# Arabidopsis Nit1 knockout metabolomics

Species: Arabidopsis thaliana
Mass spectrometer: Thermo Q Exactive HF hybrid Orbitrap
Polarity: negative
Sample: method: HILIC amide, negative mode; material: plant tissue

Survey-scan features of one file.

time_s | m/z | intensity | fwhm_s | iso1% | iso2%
455 | 452.923 | 7.4e5 | 3 | - | -
455 | 520.911 | 5.9e5 | 3 | - | -
455 | 588.899 | 3.7e5 | 3 | - | -
456 | 248.961 | 3.1e6 | 4 | 5 | -
456 | 180.972 | 2.0e6 | 3 | 4 | -
456 | 316.948 | 1.9e6 | 4 | 5 | -
456 | 174.968 | 3.0e5 | 4 | - | -
456 | 222.983 | 2.9e5 | 8 | - | -
456 | 332.982 | 2.9e5 | 5 | - | -
456 | 177.022 | 2.8e5 | 4 | - | -
457 | 343.125 | 3.3e6 | 5 | - | -
457 | 217.033 | 3.2e6 | 4 | 8 | -
457 | 181.071 | 2.3e6 | 4 | 8 | -
457 | 504.029 | 2.2e6 | 3 | 16 | 11
457 | 278.032 | 1.7e6 | 4 | 7 | 3
457 | 85.028 | 1.5e6 | 5 | - | -
457 | 309.113 | 1.5e6 | 5 | 11 | -
457 | 106.980 | 1.4e6 | 5 | - | -
457 | 196.022 | 1.3e6 | 4 | - | -
457 | 182.990 | 1.2e6 | 6 | - | -
457 | 243.012 | 9.7e5 | 4 | 5 | -
457 | 95.013 | 9.4e5 | 4 | - | -
457 | 184.058 | 6.2e5 | 4 | - | -
457 | 231.048 | 6.0e5 | 3 | - | -
457 | 341.109 | 5.9e5 | 5 | - | -
457 | 390.054 | 5.2e5 | 5 | - | -
457 | 384.080 | 4.6e5 | 3 | - | -
457 | 346.019 | 4.3e5 | 4 | - | -
457 | 351.156 | 4.0e5 | 2 | - | -
457 | 572.017 | 3.7e5 | 4 | - | -
457 | 182.043 | 3.2e5 | 4 | - | -
457 | 176.021 | 2.9e5 | 4 | - | -
457 | 178.047 | 2.8e5 | 4 | - | -
457 | 272.961 | 2.8e5 | 3 | - | -
457 | 250.979 | 2.8e5 | 3 | - | -
457 | 391.123 | 2.6e5 | 3 | - | -
457 | 233.066 | 2.6e5 | 3 | - | -
457 | 293.124 | 2.5e5 | 4 | - | -
457 | 87.008 | 2.0e6 | 2 | 3 | 15
457 | 133.066 | 1.0e6 | 3 | - | -
457 | 125.023 | 7.3e5 | 4 | - | -
457 | 304.068 | 5.6e5 | 5 | - | -
457 | 212.040 | 5.5e5 | 5 | - | -
457 | 83.013 | 4.9e5 | 8 | - | -
457 | 338.074 | 4.4e5 | 3 | 11 | -
457 | 223.028 | 4.0e5 | 5 | - | -
457 | 227.077 | 3.4e5 | 3 | - | -
457 | 115.039 | 2.9e5 | 6 | - | -
458 | 99.008 | 8.8e5 | 9 | - | -
458 | 297.119 | 2.1e6 | 5 | 12 | -
458 | 116.071 | 1.3e6 | 6 | 5 | -
458 | 296.135 | 1.3e6 | 4 | - | -
458 | 172.097 | 1.2e6 | 6 | - | -
458 | 294.120 | 1.0e6 | 2 | - | -
458 | 146.045 | 9.7e5 | 3 | - | -
458 | 114.055 | 7.6e5 | 4 | - | -
458 | 344.128 | 4.3e5 | 4 | - | -
459 | 75.007 | 4.5e5 | 2 | - | -
459 | 167.020 | 4.2e5 | 6 | - | -
459 | 321.081 | 4.1e5 | 4 | - | -
459 | 179.097 | 2.9e5 | 7 | - | -
459 | 97.028 | 2.7e5 | 6 | - | -
459 | 401.113 | 2.7e5 | 5 | - | -
459 | 221.049 | 4.0e6 | 3 | 7 | 5
459 | 323.135 | 3.9e6 | 4 | 16 | -
459 | 131.034 | 3.9e6 | 5 | 6 | -
459 | 191.019 | 3.2e6 | 3 | 5 | -
459 | 129.018 | 3.0e6 | 3 | - | -
459 | 188.056 | 2.9e6 | 4 | - | -
459 | 168.033 | 2.9e6 | 4 | - | -
459 | 87.008 | 2.8e6 | 3 | - | -
459 | 195.033 | 1.8e6 | 3 | - | -
459 | 160.061 | 1.7e6 | 3 | - | -
459 | 422.026 | 1.4e6 | 5 | 13 | 13
459 | 193.035 | 1.4e6 | 3 | - | -
459 | 113.034 | 1.3e6 | 3 | - | -
459 | 239.059 | 1.2e6 | 8 | - | -
459 | 174.016 | 1.0e6 | 3 | - | -
459 | 313.130 | 1.0e6 | 3 | 8 | -
459 | 299.098 | 1.0e6 | 6 | - | -
459 | 158.045 | 1.0e6 | 4 | - | -
459 | 211.047 | 9.3e5 | 5 | - | -
459 | 145.013 | 8.8e5 | 5 | - | -
459 | 326.110 | 8.5e5 | 4 | - | -
459 | 173.045 | 8.5e5 | 5 | - | -
459 | 144.029 | 8.4e5 | 3 | - | -
459 | 193.071 | 8.3e5 | 3 | - | -
459 | 293.099 | 7.8e5 | 3 | - | -
459 | 177.076 | 7.6e5 | 3 | - | -
459 | 142.050 | 6.0e5 | 4 | - | -
459 | 122.024 | 5.8e5 | 3 | - | -
459 | 73.028 | 5.4e5 | 5 | - | -
459 | 117.018 | 5.1e5 | 2 | - | -
459 | 132.029 | 4.8e5 | 2 | - | -
459 | 179.100 | 4.8e5 | 5 | - | -
459 | 165.040 | 4.7e5 | 6 | - | -
459 | 209.049 | 4.7e5 | 2 | - | -
459 | 204.087 | 4.7e5 | 2 | - | -
459 | 194.049 | 4.6e5 | 2 | - | -
459 | 238.036 | 4.5e5 | 3 | - | -
